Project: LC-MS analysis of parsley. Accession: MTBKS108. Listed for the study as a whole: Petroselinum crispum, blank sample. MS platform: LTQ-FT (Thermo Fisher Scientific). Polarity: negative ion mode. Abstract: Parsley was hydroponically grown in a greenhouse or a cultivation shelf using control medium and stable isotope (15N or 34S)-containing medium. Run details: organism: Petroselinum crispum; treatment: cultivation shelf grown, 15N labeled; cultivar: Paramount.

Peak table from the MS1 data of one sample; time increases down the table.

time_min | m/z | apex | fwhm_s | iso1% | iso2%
12.92 | 690.9486 | 3.6e4 | 24 | - | -
12.94 | 552.7629 | 2.8e4 | 24 | - | -
12.94 | 387.1069 | 2.8e4 | 24 | - | -
13.00 | 405.1062 | 8.9e4 | 17 | 13 | 30
13.00 | 404.1048 | 7.0e4 | 17 | 31 | 16
13.00 | 405.0894 | 4.1e4 | 17 | 15 | -
13.00 | 377.0858 | 3.7e4 | 24 | - | -
13.00 | 614.1632 | 3.4e4 | 11 | - | -
13.00 | 697.2045 | 2.8e4 | 30 | 35 | -
13.03 | 405.0933 | 5.5e4 | 15 | 11 | -
13.03 | 729.1915 | 3.3e4 | 16 | 48 | -
13.03 | 1381.8621 | 3.2e4 | 18 | - | -
13.03 | 729.2617 | 2.8e4 | 20 | 33 | -
13.03 | 417.1251 | 2.3e4 | 16 | - | -
13.07 | 729.2103 | 9.2e4 | 18 | - | -
13.07 | 145.8491 | 2.8e4 | 16 | - | -
13.07 | 387.1204 | 2.5e4 | 20 | - | -
13.10 | 505.1414 | 4.2e4 | 20 | - | -
13.10 | 686.2331 | 2.4e4 | 18 | - | -
13.10 | 1107.1736 | 2.1e4 | 13 | - | -
13.13 | 727.2146 | 6.0e4 | 24 | 28 | -
13.13 | 1367.4639 | 5.6e4 | 20 | 65 | -
13.13 | 191.0555 | 3.5e4 | 9 | - | -
13.16 | 431.1045 | 4.9e4 | 19 | - | -
13.16 | 533.1361 | 4.3e4 | 18 | 30 | -
13.16 | 387.1083 | 3.4e4 | 15 | - | -
13.16 | 426.1253 | 3.4e4 | 22 | - | -
13.16 | 1070.3419 | 2.8e4 | 16 | 76 | -
13.16 | 385.0988 | 2.5e4 | 20 | - | -
13.25 | 1074.3299 | 6.2e4 | 15 | 90 | -
13.25 | 1245.3909 | 3.8e4 | 18 | 107 | -
13.25 | 368.5033 | 2.2e4 | 7 | - | -
13.28 | 1217.4079 | 8.4e4 | 15 | 62 | 21
13.28 | 533.1570 | 7.3e4 | 18 | 56 | -
13.28 | 533.1504 | 5.6e4 | 11 | 40 | -
13.28 | 399.1144 | 4.5e4 | 19 | - | -
13.28 | 1123.3213 | 4.3e4 | 19 | - | -
13.28 | 635.1215 | 3.6e4 | 9 | - | -
13.28 | 736.1367 | 3.0e4 | 19 | - | -
13.28 | 933.2951 | 2.8e4 | 15 | 55 | -
13.28 | 591.1782 | 2.6e4 | 13 | - | -
13.28 | 533.1376 | 2.5e4 | 13 | - | -
13.28 | 227.0771 | 2.4e4 | 37 | - | -
13.28 | 1078.2545 | 2.3e4 | 17 | - | -
13.28 | 225.0616 | 2.1e4 | 30 | - | -
13.28 | 959.2504 | 2.0e4 | 19 | - | -
13.31 | 567.1548 | 6.2e4 | 9 | - | -
13.31 | 106.6360 | 4.6e4 | 21 | - | -
13.31 | 841.1339 | 4.1e4 | 53 | - | -
13.31 | 903.2668 | 4.0e4 | 16 | 76 | -
13.31 | 1381.8373 | 3.5e4 | 19 | - | -
13.31 | 789.6428 | 3.3e4 | 26 | - | -
13.31 | 711.2199 | 3.1e4 | 13 | - | -
13.31 | 845.0858 | 2.7e4 | 50 | - | -
13.31 | 209.0667 | 2.3e4 | 11 | - | -
13.34 | 255.0489 | 5.1e4 | 23 | - | -
13.34 | 713.2368 | 3.9e4 | 15 | - | -
13.34 | 779.1867 | 2.8e4 | 17 | - | -
13.34 | 547.1523 | 2.6e4 | 9 | - | -
13.34 | 502.5061 | 2.3e4 | 50 | - | -
13.34 | 518.3420 | 2.2e4 | 53 | - | -
13.34 | 533.1958 | 2.1e4 | 21 | 38 | -
13.37 | 531.1569 | 1.1e5 | 23 | 22 | -
13.37 | 503.1621 | 6.1e4 | 19 | - | -
13.37 | 401.1301 | 4.9e4 | 15 | - | -
13.37 | 614.1823 | 4.8e4 | 17 | - | -
13.37 | 565.1622 | 3.8e4 | 19 | - | -
13.37 | 629.1025 | 3.0e4 | 19 | - | -
13.40 | 925.2452 | 8.7e4 | 13 | 34 | -
13.40 | 192.0589 | 7.1e4 | 21 | 22 | -
13.40 | 674.4884 | 3.6e4 | 53 | - | -
13.40 | 1199.3970 | 3.6e4 | 9 | - | -
13.40 | 560.7618 | 3.4e4 | 50 | - | -
13.40 | 610.5710 | 2.9e4 | 48 | - | -
13.40 | 345.4758 | 2.7e4 | 13 | - | -
13.40 | 943.2569 | 2.1e4 | 11 | - | -
13.44 | 843.1051 | 8.3e4 | 53 | - | -
13.44 | 750.2107 | 7.6e4 | 50 | - | -
13.44 | 614.7445 | 6.9e4 | 52 | - | -
13.44 | 612.6506 | 6.6e4 | 52 | - | -
13.44 | 748.6494 | 6.2e4 | 50 | - | -
13.44 | 1120.6265 | 6.0e4 | 50 | - | -
13.44 | 563.8381 | 5.5e4 | 50 | - | -
13.44 | 1127.6519 | 5.5e4 | 48 | - | -
13.44 | 673.2261 | 5.5e4 | 52 | - | -
13.44 | 690.9602 | 5.2e4 | 13 | - | -
13.44 | 1122.3748 | 5.1e4 | 48 | - | -
13.44 | 1124.1283 | 5.1e4 | 50 | - | -
13.44 | 677.0272 | 5.1e4 | 48 | - | -
13.44 | 483.0749 | 4.6e4 | 46 | - | -
13.44 | 675.7554 | 4.4e4 | 50 | - | -
13.44 | 1125.8873 | 4.4e4 | 50 | - | -
13.44 | 552.7706 | 4.4e4 | 21 | - | -
13.44 | 839.1716 | 3.9e4 | 45 | - | -
13.44 | 847.0756 | 3.7e4 | 53 | - | -
13.44 | 615.7969 | 3.6e4 | 50 | - | -
13.44 | 789.6584 | 3.3e4 | 35 | - | -
13.44 | 520.3413 | 3.2e4 | 50 | - | -
13.44 | 671.9688 | 3.2e4 | 42 | - | -
13.44 | 1343.9026 | 3.0e4 | 53 | - | -
13.44 | 518.9651 | 2.8e4 | 52 | - | -
13.44 | 518.7156 | 2.6e4 | 43 | - | -
13.44 | 1107.1654 | 2.6e4 | 15 | - | -
13.44 | 840.1516 | 2.3e4 | 50 | - | -
13.44 | 518.0932 | 2.3e4 | 48 | - | -
13.44 | 479.8531 | 2.2e4 | 53 | - | -
13.44 | 502.5155 | 2.2e4 | 34 | - | -
13.44 | 345.4827 | 2.2e4 | 13 | - | -
13.44 | 519.5897 | 2.2e4 | 52 | - | -
13.44 | 480.8151 | 2.2e4 | 43 | - | -
13.44 | 928.1989 | 2.1e4 | 10 | - | -
13.47 | 562.9557 | 8.7e4 | 50 | - | -
13.47 | 533.1579 | 7.8e4 | 20 | - | -
13.47 | 964.8367 | 7.5e4 | 50 | - | -
13.47 | 962.2558 | 7.4e4 | 52 | - | -
13.47 | 959.6889 | 7.4e4 | 52 | - | -
13.47 | 967.4313 | 6.1e4 | 48 | - | -
13.47 | 747.0948 | 5.9e4 | 50 | - | -
13.47 | 560.3252 | 5.5e4 | 52 | - | -
13.47 | 614.1907 | 5.2e4 | 8 | - | -
13.47 | 381.1039 | 5.0e4 | 14 | - | -
13.47 | 846.0795 | 3.9e4 | 50 | - | -
13.47 | 520.7178 | 3.9e4 | 53 | - | -
13.47 | 289.0331 | 3.7e4 | 17 | - | -
13.47 | 481.1366 | 3.6e4 | 53 | - | -
13.47 | 520.4667 | 3.6e4 | 50 | 52 | -
13.47 | 480.4940 | 3.6e4 | 50 | - | -
13.47 | 519.2148 | 3.5e4 | 50 | 74 | -
13.47 | 518.8403 | 3.2e4 | 52 | 55 | -
13.47 | 517.9688 | 2.8e4 | 48 | - | -
13.47 | 751.7783 | 2.7e4 | 46 | - | -
13.47 | 966.1323 | 2.6e4 | 52 | - | -
13.47 | 502.5222 | 2.5e4 | 14 | - | -
13.47 | 483.7244 | 2.5e4 | 50 | - | -
13.47 | 561.6374 | 2.4e4 | 50 | - | -
13.47 | 481.7810 | 2.2e4 | 48 | - | -
13.50 | 665.2149 | 1.0e5 | 14 | 29 | -
13.50 | 373.1350 | 5.1e4 | 32 | - | -
13.50 | 1348.9408 | 3.9e4 | 43 | - | -
13.50 | 651.0947 | 3.8e4 | 19 | 33 | -
13.50 | 1354.0200 | 3.3e4 | 41 | - | -
13.50 | 586.0840 | 2.6e4 | 19 | - | -
13.50 | 516.9763 | 2.3e4 | 50 | - | -
13.53 | 605.1576 | 7.4e4 | 13 | - | -
13.53 | 179.0555 | 4.4e4 | 8 | - | -
13.57 | 439.0763 | 5.1e4 | 37 | - | -
13.57 | 993.2118 | 5.0e4 | 19 | 41 | -
13.57 | 690.9263 | 3.5e4 | 9 | - | -
13.57 | 297.0828 | 3.3e4 | 17 | - | -
13.60 | 409.0753 | 1.0e5 | 11 | 15 | -
13.60 | 751.1917 | 9.2e4 | 13 | - | -
13.60 | 1093.3090 | 5.5e4 | 13 | 44 | -
13.60 | 723.2191 | 4.2e4 | 15 | - | -
13.60 | 1065.3378 | 2.1e4 | 9 | - | -
13.62 | 179.0563 | 7.5e4 | 11 | 11 | -
13.62 | 981.2118 | 3.2e4 | 13 | 32 | -
13.62 | 863.2880 | 2.8e4 | 11 | - | -
13.62 | 639.0944 | 2.1e4 | 13 | - | -
13.65 | 179.0557 | 8.8e4 | 15 | 10 | -
13.65 | 359.1196 | 2.7e4 | 11 | - | -
13.65 | 397.0750 | 2.6e4 | 9 | - | -
13.68 | 635.1209 | 3.4e4 | 11 | - | -
13.68 | 403.1093 | 2.7e4 | 11 | - | -
13.68 | 431.1043 | 2.5e4 | 11 | - | -
13.71 | 341.1088 | 1.1e5 | 11 | 16 | -
13.71 | 729.2298 | 8.9e4 | 8 | 26 | -
13.71 | 617.1335 | 4.4e4 | 9 | - | -
13.71 | 385.1350 | 2.6e4 | 6 | - | -
13.71 | 329.0725 | 2.3e4 | 15 | - | -
13.75 | 439.0858 | 1.1e5 | 9 | 16 | -
13.75 | 383.0831 | 8.0e4 | 9 | - | -
13.75 | 491.1617 | 4.6e4 | 13 | 21 | -
13.78 | 893.2991 | 8.2e4 | 7 | - | -
13.78 | 267.0723 | 3.4e4 | 7 | - | -
13.78 | 551.1690 | 3.4e4 | 7 | - | -
13.78 | 749.0469 | 3.4e4 | 11 | - | -
13.78 | 687.1160 | 2.3e4 | 7 | - | -
13.78 | 227.0774 | 2.1e4 | 19 | - | -
13.81 | 683.2249 | 1.1e5 | 13 | - | -
13.81 | 419.1042 | 8.8e4 | 6 | - | -
13.81 | 389.1301 | 7.5e4 | 7 | - | -
13.81 | 223.0460 | 2.7e4 | 9 | - | -
13.84 | 563.1828 | 7.3e4 | 7 | - | -
13.84 | 961.2659 | 5.6e4 | 6 | - | -
13.84 | 443.1017 | 3.2e4 | 8 | - | -
13.87 | 637.1830 | 9.9e4 | 7 | 20 | -
13.87 | 779.2083 | 7.7e4 | 6 | 24 | -
13.87 | 841.2454 | 7.2e4 | 5 | - | -
13.87 | 769.2249 | 5.9e4 | 5 | - | -
13.87 | 501.0547 | 5.7e4 | 5 | - | -
13.87 | 1109.3642 | 5.6e4 | 5 | - | -
13.87 | 607.1725 | 4.5e4 | 6 | - | -
13.87 | 552.7371 | 4.2e4 | 8 | - | -
13.87 | 502.4893 | 2.6e4 | 7 | - | -
13.87 | 399.0777 | 2.6e4 | 20 | - | -
13.87 | 663.1983 | 2.3e4 | 12 | - | -
13.87 | 487.1303 | 2.2e4 | 10 | - | -
13.89 | 497.1143 | 1.0e5 | 6 | - | -
13.89 | 915.2678 | 9.8e4 | 6 | 40 | -
13.89 | 517.7208 | 8.0e4 | 12 | - | -
13.89 | 943.2768 | 7.3e4 | 6 | - | -
13.89 | 561.1998 | 6.9e4 | 12 | - | -
13.89 | 737.2343 | 5.9e4 | 8 | 20 | -
13.89 | 649.1824 | 4.9e4 | 10 | - | -
13.89 | 675.1619 | 4.3e4 | 4 | - | -
13.89 | 365.0357 | 3.7e4 | 6 | - | -
13.89 | 482.1036 | 3.4e4 | 14 | - | -
13.89 | 562.0761 | 3.4e4 | 14 | - | -
13.89 | 839.1735 | 3.3e4 | 14 | - | -
13.89 | 517.3487 | 2.9e4 | 14 | - | -
13.89 | 471.0990 | 2.9e4 | 8 | - | -
13.89 | 450.5071 | 2.8e4 | 12 | - | -
13.89 | 191.0191 | 2.7e4 | 8 | - | -
13.89 | 516.2356 | 2.2e4 | 14 | - | -
13.92 | 603.1412 | 1.2e5 | 8 | 19 | -
13.92 | 647.1517 | 9.2e4 | 8 | - | -
13.92 | 929.2463 | 8.6e4 | 6 | - | -
13.92 | 953.2454 | 7.9e4 | 8 | 46 | -
13.92 | 661.1150 | 6.6e4 | 6 | - | -
13.92 | 484.1025 | 5.4e4 | 8 | - | -
13.92 | 616.1293 | 5.3e4 | 8 | - | -
13.92 | 690.9353 | 5.0e4 | 14 | - | -
13.92 | 397.0621 | 4.7e4 | 6 | - | -
13.92 | 614.1657 | 4.7e4 | 8 | - | -
13.92 | 552.7502 | 3.9e4 | 10 | - | -
13.92 | 575.1313 | 3.8e4 | 7 | - | -
13.92 | 789.6364 | 3.3e4 | 14 | - | -
13.92 | 647.1667 | 3.3e4 | 10 | - | -
13.92 | 737.1832 | 3.3e4 | 7 | - | -
13.92 | 979.1561 | 3.2e4 | 8 | - | -
13.92 | 1105.4676 | 3.0e4 | 12 | - | -
13.92 | 913.2504 | 2.9e4 | 6 | - | -
13.92 | 518.4667 | 2.7e4 | 12 | - | -
13.92 | 927.2025 | 2.6e4 | 8 | - | -
13.92 | 345.4707 | 2.5e4 | 16 | - | -
13.92 | 385.0442 | 2.4e4 | 6 | - | -
13.92 | 837.2219 | 2.3e4 | 12 | - | -
13.92 | 562.5155 | 2.1e4 | 14 | - | -
13.95 | 618.1448 | 8.2e4 | 7 | - | -
13.95 | 267.0354 | 6.0e4 | 10 | - | -
13.95 | 443.0890 | 3.8e4 | 15 | - | -
13.95 | 308.0704 | 3.1e4 | 10 | - | -
13.95 | 690.9545 | 2.7e4 | 13 | - | -
13.98 | 651.1829 | 8.7e4 | 15 | - | -
13.98 | 693.1933 | 8.4e4 | 7 | 33 | -
13.98 | 383.1193 | 3.0e4 | 10 | - | -
13.98 | 637.2193 | 2.6e4 | 17 | - | -
13.98 | 650.1861 | 2.4e4 | 10 | - | -
13.98 | 657.0978 | 2.1e4 | 7 | - | -
13.98 | 523.0554 | 2.0e4 | 8 | - | -
14.01 | 725.2348 | 9.2e4 | 10 | 27 | -
14.04 | 347.0019 | 2.9e4 | 13 | - | -
14.08 | 531.1694 | 2.9e4 | 11 | - | -
14.08 | 689.1173 | 2.7e4 | 13 | - | -
14.12 | 365.0852 | 4.9e4 | 11 | - | -
14.12 | 304.9914 | 4.8e4 | 15 | - | -
14.19 | 759.1227 | 2.7e4 | 10 | 33 | -
14.25 | 374.9969 | 7.9e4 | 26 | 13 | -
14.25 | 513.0944 | 4.8e4 | 17 | 18 | -
14.29 | 337.0412 | 3.0e4 | 20 | - | -
14.29 | 621.0343 | 2.1e4 | 22 | 26 | -
14.32 | 686.9848 | 5.7e4 | 15 | 21 | 14
14.32 | 891.0118 | 4.1e4 | 11 | 26 | -
14.36 | 1029.1017 | 4.2e4 | 15 | 36 | 22
14.40 | 460.9658 | 3.1e4 | 18 | - | -
14.44 | 573.1670 | 7.0e4 | 20 | 23 | 6
14.44 | 887.2515 | 3.1e4 | 24 | 30 | -
14.44 | 1129.2355 | 2.9e4 | 20 | 43 | 20
14.44 | 825.0737 | 2.3e4 | 26 | 32 | -
14.44 | 707.1884 | 2.2e4 | 24 | - | -
14.52 | 445.1195 | 2.2e4 | 23 | 19 | -
14.52 | 925.2074 | 2.1e4 | 18 | 39 | -
14.59 | 515.1251 | 5.8e4 | 13 | 16 | -
14.59 | 517.1407 | 3.4e4 | 20 | - | -
14.63 | 503.1616 | 1.0e5 | 18 | 20 | -
14.63 | 304.9915 | 3.4e4 | 20 | 11 | 10
14.63 | 645.1878 | 2.1e4 | 17 | 28 | -
14.66 | 433.0024 | 2.3e4 | 13 | - | -
14.70 | 362.9969 | 3.8e4 | 13 | - | -
14.73 | 801.0736 | 2.1e4 | 20 | - | -
14.80 | 837.2138 | 3.0e4 | 30 | 34 | -
14.80 | 993.1012 | 2.5e4 | 47 | 37 | 21
14.84 | 880.9671 | 3.8e4 | 47 | - | -
14.96 | 613.0289 | 9.9e4 | 40 | 23 | -
14.96 | 651.9882 | 3.5e4 | 45 | 19 | 19
14.99 | 435.9579 | 3.8e4 | 40 | - | -
14.99 | 652.9821 | 2.2e4 | 49 | 30 | -
15.03 | 627.9846 | 4.4e4 | 31 | - | -
15.03 | 423.0004 | 2.9e4 | 49 | - | -
15.03 | 666.9482 | 2.1e4 | 45 | 22 | -
15.07 | 628.9927 | 8.5e4 | 40 | - | -
15.07 | 383.0464 | 6.9e4 | 31 | 15 | -
15.07 | 407.0045 | 3.6e4 | 33 | 15 | -
15.11 | 422.0057 | 4.7e4 | 49 | - | -
15.24 | 877.2090 | 2.7e4 | 44 | 36 | 13
15.44 | 191.0198 | 6.6e4 | 15 | - | -
15.58 | 362.9968 | 4.5e4 | 31 | 13 | -
16.14 | 304.9915 | 4.7e4 | 88 | - | -
16.14 | 476.9686 | 2.2e4 | 78 | 19 | 15
16.18 | 309.0460 | 2.2e4 | 61 | - | -
16.45 | 253.0929 | 8.2e4 | 9 | - | -
16.72 | 454.9761 | 3.8e4 | 51 | - | -
16.76 | 253.0928 | 7.2e4 | 26 | - | -
17.12 | 685.1824 | 2.2e4 | 184 | - | -
17.85 | 517.1406 | 3.6e4 | 76 | 22 | 4
17.93 | 351.0566 | 2.0e4 | 42 | - | -
17.97 | 253.0929 | 7.7e4 | 14 | - | -
18.17 | 253.0928 | 8.8e4 | 58 | 8 | -
18.26 | 661.1823 | 4.9e4 | 95 | 28 | -
19.06 | 253.0928 | 6.3e4 | 37 | - | -
19.51 | 387.1140 | 5.7e4 | 192 | - | -
19.60 | 253.0928 | 5.4e4 | 48 | - | -
20.00 | 385.1348 | 4.2e4 | 55 | 14 | -
20.08 | 308.0705 | 3.4e4 | 6 | - | -
20.08 | 310.0709 | 2.5e4 | 8 | - | -
20.08 | 313.1138 | 2.3e4 | 8 | - | -
20.08 | 343.1245 | 2.1e4 | 13 | - | -
20.11 | 797.2199 | 5.3e4 | 6 | 37 | -
20.11 | 647.1518 | 4.1e4 | 6 | - | -
20.11 | 529.1047 | 3.9e4 | 6 | - | -
20.11 | 811.1691 | 3.5e4 | 6 | - | -
20.11 | 669.0806 | 2.6e4 | 8 | - | -
20.14 | 513.0942 | 1.1e5 | 8 | - | -
20.14 | 861.1068 | 8.2e4 | 8 | 30 | -
20.14 | 811.1988 | 5.6e4 | 8 | - | -
20.14 | 543.0677 | 5.3e4 | 8 | 18 | -
20.14 | 500.0973 | 5.0e4 | 8 | - | -
20.14 | 860.1107 | 2.8e4 | 6 | - | -
20.14 | 731.0763 | 2.4e4 | 9 | 29 | -
20.14 | 964.8371 | 2.2e4 | 13 | - | -
20.18 | 395.0465 | 6.4e4 | 9 | 12 | -
20.18 | 383.0463 | 5.5e4 | 9 | - | -
20.18 | 407.0465 | 4.4e4 | 9 | - | -
20.18 | 619.1341 | 2.8e4 | 9 | - | -
20.22 | 421.0022 | 9.8e4 | 12 | 11 | 7
20.22 | 627.9846 | 4.0e4 | 9 | - | -
20.22 | 435.9579 | 3.7e4 | 16 | 31 | -
20.22 | 628.9929 | 3.5e4 | 9 | - | -
20.22 | 613.0289 | 2.2e4 | 12 | 21 | -
20.45 | 283.1033 | 5.1e4 | 14 | 10 | -
20.49 | 661.1828 | 3.7e4 | 66 | - | -
20.53 | 253.0930 | 7.2e4 | 12 | 11 | -
20.69 | 469.1561 | 3.9e4 | 20 | 20 | -
20.72 | 616.1295 | 4.5e4 | 15 | - | -
20.87 | 545.2217 | 3.1e4 | 19 | 22 | -
21.04 | 515.1747 | 3.3e4 | 27 | - | -
21.08 | 387.1143 | 4.3e4 | 101 | - | -
21.12 | 727.2296 | 5.1e4 | 48 | 28 | 12
21.15 | 469.1692 | 8.9e4 | 19 | 21 | -
21.15 | 254.0963 | 8.3e4 | 23 | - | -
21.15 | 337.1270 | 3.8e4 | 15 | - | -
21.15 | 313.1139 | 2.9e4 | 17 | 16 | -
21.15 | 468.1722 | 2.5e4 | 19 | - | -
21.18 | 353.1581 | 2.7e4 | 15 | 18 | -
21.18 | 387.0932 | 2.2e4 | 44 | 16 | -
21.18 | 561.1993 | 2.2e4 | 37 | 27 | -
21.21 | 595.1879 | 2.3e4 | 25 | 23 | -
21.25 | 485.2005 | 2.7e4 | 20 | - | -
21.28 | 375.1062 | 3.6e4 | 55 | 16 | 34
21.28 | 403.1223 | 2.9e4 | 40 | 12 | -
21.32 | 415.1456 | 2.1e4 | 60 | 22 | -
21.41 | 471.1718 | 4.6e4 | 27 | 20 | -
21.41 | 402.1252 | 2.2e4 | 48 | 18 | -
21.49 | 473.1510 | 9.8e4 | 79 | - | -
21.53 | 469.0964 | 3.9e4 | 86 | 21 | -
21.98 | 487.1667 | 7.1e4 | 46 | 17 | 3
22.28 | 527.1748 | 2.4e4 | 56 | - | -
22.85 | 253.0928 | 8.1e4 | 12 | - | -
23.06 | 253.0928 | 1.0e5 | 45 | - | -
23.10 | 487.1666 | 6.3e4 | 15 | 18 | 3
23.10 | 369.1401 | 2.3e4 | 18 | 15 | -
23.15 | 297.1189 | 6.6e4 | 8 | - | -
23.35 | 253.0928 | 9.5e4 | 9 | - | -
23.64 | 253.0928 | 9.6e4 | 22 | - | -
23.68 | 369.1400 | 1.1e5 | 12 | 17 | 2
23.68 | 503.1617 | 6.9e4 | 15 | 17 | 3
23.68 | 785.2922 | 4.2e4 | 12 | 31 | 8
23.72 | 503.1980 | 4.7e4 | 17 | 20 | 4
23.93 | 253.0929 | 7.9e4 | 10 | - | -
23.97 | 485.1509 | 2.2e4 | 33 | 23 | -
24.14 | 455.1402 | 2.6e4 | 23 | 16 | -
24.44 | 253.0929 | 9.0e4 | 80 | - | -
24.44 | 685.1822 | 7.7e4 | 28 | 26 | 6
24.48 | 645.1879 | 3.8e4 | 28 | 24 | -
24.73 | 297.1190 | 3.4e4 | 13 | - | -
24.73 | 483.0784 | 2.8e4 | 28 | - | -
24.80 | 415.1455 | 5.7e4 | 12 | 13 | -
24.80 | 540.1005 | 3.9e4 | 30 | - | -
24.83 | 473.1875 | 9.4e4 | 12 | 20 | -
24.83 | 387.0932 | 2.8e4 | 12 | 19 | -
24.83 | 605.2303 | 2.6e4 | 10 | - | -
24.86 | 669.2249 | 3.0e4 | 16 | 40 | -
24.86 | 531.1929 | 2.1e4 | 18 | - | -
24.89 | 501.1826 | 9.6e4 | 12 | 18 | -
24.89 | 375.1063 | 7.3e4 | 18 | 11 | 36
24.89 | 402.1253 | 5.2e4 | 16 | 15 | 15
24.89 | 403.1223 | 4.3e4 | 14 | 18 | -
24.89 | 487.1668 | 4.1e4 | 14 | 22 | -
24.89 | 457.1562 | 3.8e4 | 18 | 20 | -
24.89 | 843.1051 | 3.7e4 | 18 | - | -
